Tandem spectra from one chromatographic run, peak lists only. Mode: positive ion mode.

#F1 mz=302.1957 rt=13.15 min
mz,intensity
57.0181,233
94.9061,233
98.9661,510
121.0750,404
135.0211,352
149.1581,291
163.0641,245
165.0550,316
201.0690,265
214.9990,239
243.1910,298
247.0501,344
257.0970,447
285.2140,999

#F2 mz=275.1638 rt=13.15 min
mz,intensity
57.0140,44
85.1201,65
95.0031,66
104.9911,999
109.0480,54
121.0161,36
135.1621,43
147.1410,39
197.0350,510
201.1001,43
215.1780,34
219.1540,43
256.9810,78
257.2991,61

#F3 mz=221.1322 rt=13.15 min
mz,intensity
56.9720,477
72.9911,754
91.0070,999
95.0451,171
105.0270,103
133.1500,88
137.0531,421
143.1461,477
151.0640,114
161.0470,187
165.0260,437
175.0580,93
179.0910,321
193.1720,172

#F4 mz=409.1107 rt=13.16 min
mz,intensity
56.9490,116
95.0410,111
101.1371,111
120.9210,157
122.8980,122
148.8990,101
194.8911,137
203.0801,141
228.8190,549
229.1560,664
271.0130,999
309.6951,203
349.1820,264
391.2370,218

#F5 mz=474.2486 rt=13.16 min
mz,intensity
60.0371,171
68.8971,39
110.9920,73
119.1020,999
123.0790,70
132.9990,82
135.0600,97
189.1720,49
202.1510,56
216.0851,121
260.1140,102
372.0680,45
439.1780,41
474.2430,540

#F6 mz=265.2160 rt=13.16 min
mz,intensity
54.9241,193
56.9491,999
69.1001,248
81.0730,227
95.0460,278
107.0850,230
123.1010,279
133.0340,589
135.0200,296
147.0960,196
148.9010,301
209.1120,279
219.1850,211
247.1420,241

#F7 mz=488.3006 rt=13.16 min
mz,intensity
74.0860,388
84.9640,35
111.0281,41
119.0530,999
133.0370,67
135.1570,165
203.0390,51
280.9670,36
327.2030,43
415.0810,34

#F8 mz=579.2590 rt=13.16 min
mz,intensity
98.9370,57
118.9970,131
133.0401,999
201.9500,53
224.9601,44
285.1370,53
351.1760,58
385.1380,45
407.0470,50
411.0491,67
479.7160,92
519.1771,84
547.2390,73
561.3071,167

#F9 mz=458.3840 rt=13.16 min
mz,intensity
119.1350,999
120.0850,86
135.1170,58
181.1210,60
199.0740,50
203.0440,52
441.2260,112

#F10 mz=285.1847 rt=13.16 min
mz,intensity
54.9180,359
56.9830,510
70.9770,419
84.0370,525
88.0000,509
95.0470,397
99.0500,999
142.1051,506
143.0291,577
144.1091,809
159.8710,493
215.9960,547
225.1861,364
269.1541,353

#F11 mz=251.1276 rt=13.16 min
mz,intensity
56.9160,183
58.9431,999
95.0620,141
98.9620,234
109.0380,67
120.0180,85
133.0711,73
148.9790,280
152.9800,86
167.0800,86
191.1560,70
195.0460,116
209.1140,91
233.0380,135

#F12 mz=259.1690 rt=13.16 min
mz,intensity
56.9991,856
95.0160,885
100.9860,841
123.0411,479
129.0620,597
133.1561,478
146.9991,624
159.0581,660
161.0660,639
170.9901,435
172.9970,905
199.2010,505
203.0460,457
241.1151,999

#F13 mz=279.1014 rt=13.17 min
mz,intensity
57.0350,147
86.9700,32
133.0390,33
148.9971,999

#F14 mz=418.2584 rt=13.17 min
mz,intensity
54.9571,54
80.8831,54
119.0920,999
120.1261,699
121.0220,227
122.0630,52
122.9970,47
132.9920,54
135.1340,156
141.9951,822
209.0930,45
358.3110,52
383.2440,55
400.2291,53

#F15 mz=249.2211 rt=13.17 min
mz,intensity
56.9530,558
58.9840,239
81.0490,244
95.1181,271
109.1370,270
118.1530,599
133.0741,428
134.9940,223
149.1330,228
161.0550,929
175.0510,276
189.0730,230
193.0800,999
221.2010,233

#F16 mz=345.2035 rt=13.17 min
mz,intensity
81.0170,696
102.1080,810
123.0480,666
147.1521,388
165.1170,392
202.0041,523
203.1620,623
203.7950,442
221.9190,548
289.3150,365
299.1011,370
317.1390,396
327.1451,999
328.0331,474

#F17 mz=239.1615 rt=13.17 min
mz,intensity
56.9991,535
72.9910,324
81.0340,260
88.9520,249
91.0250,647
95.0940,462
105.0120,365
109.0340,257
123.0851,357
133.0871,233
137.0640,269
164.9471,288
193.0320,238
221.0811,999

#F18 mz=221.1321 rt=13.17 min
mz,intensity
56.9670,356
72.9621,876
73.9810,538
91.0530,999
92.0561,569
136.9310,213
137.9890,284
143.0490,260
144.1080,505
162.0670,197
165.0760,215
166.0070,410
180.0570,236
194.1190,230

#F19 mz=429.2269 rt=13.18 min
mz,intensity
73.0660,197
80.9960,82
91.0150,166
99.1311,165
119.0250,999
133.0670,626
134.0820,181
135.0270,125
149.0340,92
216.1530,757
342.1310,85
359.0710,131
359.9780,470
413.2240,82

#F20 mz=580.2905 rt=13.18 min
mz,intensity
111.0680,370
129.1160,136
133.1330,999
135.1050,216
148.9651,283
167.1090,149
279.1720,248
411.1091,152
413.2130,197
429.0891,323
475.8741,142
492.9330,141
545.1940,166
562.4280,158

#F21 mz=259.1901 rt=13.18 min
mz,intensity
56.9740,585
99.0431,778
100.9870,602
105.0710,679
111.0711,632
122.9590,596
129.0250,999
133.1430,539
167.0170,497
173.0570,883
174.9480,629
202.9940,574
231.2490,676
241.1600,974

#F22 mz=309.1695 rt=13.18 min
mz,intensity
56.9721,266
58.9510,999
81.0400,89
84.9950,305
109.0350,137
115.0690,180
123.0031,516
133.1061,120
137.0501,89
175.0600,119
178.9931,174
197.0400,194
221.0790,317
291.1381,125

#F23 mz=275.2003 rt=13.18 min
mz,intensity
57.0010,31
85.0051,54
95.0320,70
105.1050,999
121.0551,35
175.0860,34
197.0800,503
219.1151,32
247.0730,30
257.1320,123

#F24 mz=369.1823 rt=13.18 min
mz,intensity
73.0560,95
83.0250,83
90.9161,66
149.0791,968
166.9921,863
225.0020,87
281.0391,214
282.8210,52
298.2860,39
299.0010,999
313.1220,130
327.0891,369

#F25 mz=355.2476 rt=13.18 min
mz,intensity
57.0061,122
71.0311,59
72.9971,583
85.0500,57
91.0020,521
103.1050,99
119.1021,199
135.0181,80
149.0980,61
185.1090,60
267.1600,75
268.8911,180
284.9940,999
337.1180,78

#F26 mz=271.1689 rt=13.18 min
mz,intensity
54.9701,538
56.9911,890
68.9650,698
70.9940,580
80.9130,792
83.1021,757
85.0320,375
95.0991,999
109.0790,695
123.1190,451
142.0510,644
173.0961,355
229.0930,421
253.1120,414

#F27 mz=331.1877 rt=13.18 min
mz,intensity
54.9051,86
91.0280,226
92.1010,100
95.0741,173
99.0110,999
108.0510,301
123.0560,96
148.9750,112
150.0270,96
175.0510,187
176.9711,81
228.9490,183
271.0811,120
275.0020,116

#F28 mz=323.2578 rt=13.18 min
mz,intensity
56.9800,926
81.0140,620
83.0091,459
94.9621,872
121.0510,707
123.1260,999
133.0930,662
137.0690,497
151.1070,441
187.1191,466
207.1511,440
263.0490,531
277.2350,665
305.1930,813

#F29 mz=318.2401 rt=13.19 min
mz,intensity
54.9531,118
80.9921,148
84.1150,185
84.9731,139
95.1150,215
99.1240,165
113.0220,999
123.0741,288
143.0950,160
144.9210,204
188.0320,144
202.1291,343
218.0970,132
300.1261,245

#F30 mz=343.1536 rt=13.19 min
mz,intensity
72.9360,148
75.0140,87
91.0751,310
92.9730,90
95.0460,75
105.0171,503
123.0571,113
163.0341,999
202.0960,93
241.2551,74
245.0740,77
283.0790,85
325.1360,133
327.1261,75

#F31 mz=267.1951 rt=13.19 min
mz,intensity
57.0021,803
69.0740,355
71.0840,340
82.9750,397
96.0820,342
97.0781,300
99.0450,468
120.9781,423
177.0670,427
208.0731,562
222.1210,855
225.9980,336
240.2821,299
250.1840,999

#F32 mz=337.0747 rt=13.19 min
mz,intensity
56.9070,410
81.0500,395
87.0020,999
95.0690,470
109.0290,801
121.0561,421
123.1290,523
133.1120,402
221.1070,503
249.0991,590
277.2420,477
281.1701,644
291.1150,701
319.2380,775

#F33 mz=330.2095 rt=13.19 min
mz,intensity
56.9480,135
66.9110,500
80.9750,206
83.1180,149
85.1041,252
91.0171,999
95.1151,501
97.1290,163
98.9940,249
109.0650,133
113.0290,451
121.1641,178
148.9621,624
295.1970,132

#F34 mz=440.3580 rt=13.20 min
mz,intensity
57.0120,282
59.0260,544
71.0310,300
85.0450,437
88.9861,665
119.1551,634
133.0600,999
164.1340,222
177.0931,202
184.0110,234
283.0980,393
299.0681,264
422.2841,336
423.2740,470

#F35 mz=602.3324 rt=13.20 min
mz,intensity
81.0571,44
119.1261,999
120.0430,368
121.0190,120
123.0350,118
133.0270,77
183.9660,63
189.1950,46
216.0200,97
222.8761,70
246.0381,53
390.2231,99
411.0370,43
428.1150,50

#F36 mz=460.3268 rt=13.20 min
mz,intensity
119.1460,999
133.1391,153
135.0701,105
148.9980,111
166.9350,105
216.1390,131
221.0650,99
222.0710,95
225.0240,177
226.0770,184
240.0900,121
246.0380,108
299.0920,78
300.1390,82

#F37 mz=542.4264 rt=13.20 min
mz,intensity
70.9920,182
83.0380,272
85.1131,267
88.9931,849
102.1100,266
133.0081,999
183.9870,276
199.1741,181
226.0690,169
327.3040,934
471.3380,203
482.2361,184
489.3430,173
525.2090,189

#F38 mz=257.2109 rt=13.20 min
mz,intensity
56.9460,952
71.0710,442
81.0690,531
82.9760,498
85.0010,362
95.0451,451
108.0120,999
135.9890,595
172.9991,367
183.0880,445
187.0490,395
201.2390,388
215.1060,373
239.2570,390

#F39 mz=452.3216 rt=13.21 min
mz,intensity
83.0740,256
88.9870,657
119.0100,999
134.9970,397
145.0470,381
155.1241,679
163.1241,814
173.1311,278
191.0141,540
197.1821,378
217.2130,334
285.1031,315
317.1620,665
379.0110,257

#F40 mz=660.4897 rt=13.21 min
mz,intensity
83.0901,191
85.0370,392
89.0550,818
107.0521,181
122.9641,202
133.0440,999
135.0671,192
177.0740,168
209.0930,292
223.0660,154
325.3930,141
367.2071,148
493.7401,147
642.2941,250

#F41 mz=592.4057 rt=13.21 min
mz,intensity
85.1060,504
89.0460,619
111.0860,239
133.0580,999
137.0170,198
216.0421,228
224.9831,285
229.1710,204
249.2980,547
282.9390,242
451.6671,229
462.3990,298
574.4061,219
575.6300,227

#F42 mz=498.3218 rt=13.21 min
mz,intensity
88.9930,230
100.1180,116
102.0400,156
123.0610,315
133.0880,205
177.0501,129
195.1790,106
202.1160,137
238.9900,96
283.1170,545
420.9530,227
421.2991,130
445.3050,99
498.3160,999

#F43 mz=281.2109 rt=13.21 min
mz,intensity
57.0140,123
68.9481,171
73.0090,79
82.9800,86
85.0400,68
91.0670,99
95.0940,68
107.1431,200
123.1430,69
133.0571,999
135.0520,299
225.1340,54
264.9980,88
267.0080,105

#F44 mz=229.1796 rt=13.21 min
mz,intensity
54.9080,123
56.9920,64
66.9610,40
68.9961,213
81.0070,42
83.0680,75
88.0551,56
95.0800,54
100.0960,999
107.9700,176
114.0570,160
115.1011,102
150.9750,74
173.2140,51

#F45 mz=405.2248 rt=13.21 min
mz,intensity
56.9910,87
71.0670,106
89.0181,83
133.0180,68
148.9710,103
201.0780,51
223.1900,63
225.9600,63
226.9561,78
296.9860,69
297.9350,62
386.9521,56
387.2890,84
405.2230,999

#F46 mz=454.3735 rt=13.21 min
mz,intensity
55.9300,64
81.0150,67
89.0040,58
100.0691,178
133.0550,95
138.0731,104
142.1470,830
156.0441,617
174.2060,72
195.0531,155
239.2170,121
281.1371,131
314.1760,114
354.2810,999

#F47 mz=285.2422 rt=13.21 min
mz,intensity
56.9841,727
80.9800,465
84.0690,569
85.0151,400
88.0970,541
98.9950,999
142.0641,831
143.0990,750
144.0900,892
159.8631,626
215.9050,447
239.1980,425
267.2591,507
269.0391,496

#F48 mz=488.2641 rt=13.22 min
mz,intensity
74.0710,422
119.1111,999
135.0410,131
136.0791,42
203.0801,31
415.3590,36
470.1630,45

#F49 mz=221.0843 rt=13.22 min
mz,intensity
56.9190,74
72.9631,220
75.0340,80
81.0431,53
91.0470,212
93.1090,148
95.0350,53
121.0620,76
148.9960,999
166.9901,73
177.0641,82
181.1350,60
195.2070,53
208.9240,69

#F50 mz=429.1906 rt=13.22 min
mz,intensity
72.9801,231
91.0070,177
99.0110,412
119.1431,759
133.0251,907
149.0050,222
166.9971,128
203.1290,253
204.1030,278
205.0780,169
208.9040,141
341.0860,151
358.9750,999
411.2680,123

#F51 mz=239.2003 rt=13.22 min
mz,intensity
56.9760,397
69.0181,205
72.9350,345
80.9980,255
91.0491,727
95.1010,311
104.9690,327
109.1090,229
119.1480,195
123.0070,389
137.0950,224
165.0250,263
193.0520,239
221.0970,999

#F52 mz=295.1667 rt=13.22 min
mz,intensity
56.9330,144
73.0001,228
91.0680,193
123.1121,52
133.0690,100
137.0720,55
165.0980,57
193.0910,52
217.0110,63
221.1520,87
222.1201,78
225.0311,999
226.9971,161
277.2690,71

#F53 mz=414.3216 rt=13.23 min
mz,intensity
80.9830,52
83.0901,54
84.9750,238
102.0311,290
109.0861,46
110.9661,146
119.0100,999
120.0891,160
133.0360,321
134.0191,163
135.0871,166
145.1030,43
263.0680,126
396.1950,118

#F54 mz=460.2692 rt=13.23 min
mz,intensity
73.0600,191
91.0451,254
119.0980,426
133.0060,97
149.0090,506
166.9651,552
221.1100,482
224.9680,999
226.9301,141
239.0231,910
295.0690,258
299.0980,810
369.2200,172
403.1980,369

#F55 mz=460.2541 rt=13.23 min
mz,intensity
119.0581,999
133.0580,101
135.0681,44
149.0170,31
150.9960,34
166.9980,34
221.0390,31
224.9980,52
225.9320,33
238.9760,32
246.1850,34
265.1090,35
299.9050,36
383.1530,39

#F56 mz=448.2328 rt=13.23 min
mz,intensity
56.9390,166
71.0431,189
85.0660,209
99.0500,643
119.1091,209
133.0340,784
148.9690,999
150.0300,455
167.0460,176
209.0710,187
279.0660,216
360.2120,259
361.8870,518
430.2191,221

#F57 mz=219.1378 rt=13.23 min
mz,intensity
56.9210,51
77.0080,95
77.9940,75
95.0240,997
96.0070,999
105.0780,189
105.9830,148
135.9520,44
140.9290,230
142.0000,340
164.0870,75
178.1920,65
202.1250,43
204.9730,51

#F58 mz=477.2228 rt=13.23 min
mz,intensity
119.1090,999
135.0030,123
149.0320,153
167.0120,128
221.1380,118
222.0950,150
225.0251,156
226.0150,110
239.0540,181
240.0200,168
265.0320,123
296.0850,172
370.1381,231
383.2231,210

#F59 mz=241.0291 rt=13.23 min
mz,intensity
55.0380,509
68.9850,999
71.0260,457
81.0380,646
83.0660,796
95.1101,862
97.1220,452
105.0250,446
107.0610,408
109.1040,677
120.9721,525
135.1400,389
213.1521,378
223.1920,453

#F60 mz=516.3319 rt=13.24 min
mz,intensity
85.0700,198
88.0800,71
100.1161,133
101.1241,52
118.9641,999
121.0900,88
123.1580,77
133.1410,56
135.1430,222
183.9680,221
322.2780,71
415.1870,102
427.2140,45
498.3181,58

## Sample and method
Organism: Homo sapiens
Mass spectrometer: Orbitrap Eclipse
Method: MS/MS in quadrupole linear ion trap
Material: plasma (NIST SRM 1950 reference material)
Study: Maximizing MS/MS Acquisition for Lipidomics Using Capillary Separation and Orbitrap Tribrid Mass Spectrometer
